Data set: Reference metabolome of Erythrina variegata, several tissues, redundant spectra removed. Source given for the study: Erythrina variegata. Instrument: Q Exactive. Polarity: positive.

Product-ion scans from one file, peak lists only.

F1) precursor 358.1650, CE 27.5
58.0661 100
70.0661 4
137.0601 3
266.0436 4
272.0447 4
317.0602 4
341.1027 5
358.1654 39

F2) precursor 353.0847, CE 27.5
70.0096 3
70.0136 4
85.0289 2
203.0412 1
245.0511 2
353.0849 100

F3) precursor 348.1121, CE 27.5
56.9656 14
81.0705 5
98.9759 100
110.0968 10
116.9862 48
134.9966 12
137.0595 5
140.0019 5
205.0173 5
223.0280 10
248.2374 7
277.0384 46
292.0616 49
295.0489 48
302.2106 5
307.0851 37
310.0723 46
318.0651 8
325.0960 58
330.1705 4
333.0884 9
348.1121 14

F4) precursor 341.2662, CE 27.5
55.0550 1
67.0549 1
69.0705 1
81.0702 1
95.0864 1
131.0500 1
137.0598 1
259.0766 1
270.0908 1
291.1017 1
341.2663 100

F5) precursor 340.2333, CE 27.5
71.0864 17
88.1127 100

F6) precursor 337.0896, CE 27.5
56.9237 1
172.8001 1
280.1174 1
337.0893 100

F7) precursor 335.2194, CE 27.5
79.0547 1
81.0705 1
93.0702 1
95.0861 1
107.0861 1
109.1012 1
161.0483 1
164.0713 1
176.0708 2
177.0747 1
239.1124 1
257.1243 1
335.2194 100

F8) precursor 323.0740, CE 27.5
80.9196 3
94.9299 3
114.8916 3
167.8922 3
263.0637 4
323.0738 100

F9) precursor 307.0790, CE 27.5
62.9159 2
88.0222 2
94.9300 3
101.0086 4
119.0194 2
202.8911 9
247.0301 3
307.0790 100

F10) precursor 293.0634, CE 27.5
118.9821 2
143.0195 3
161.0292 4
161.9954 7
203.0412 3
252.9124 2
293.0635 100

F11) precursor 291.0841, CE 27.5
52.9090 67
103.0062 100
121.0172 98
139.8710 71
173.0140 71

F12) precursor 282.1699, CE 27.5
179.0855 8
206.0965 9
207.0807 7
209.0826 5
210.0912 6
224.1062 6
234.0908 7
235.0761 11
236.1069 26
238.0863 8
238.1227 26
238.1797 7
250.0984 19
250.1229 28
251.1305 36
252.1019 20
253.1092 14
264.1019 19
265.1234 10
266.1176 100
267.1255 25
280.1331 9
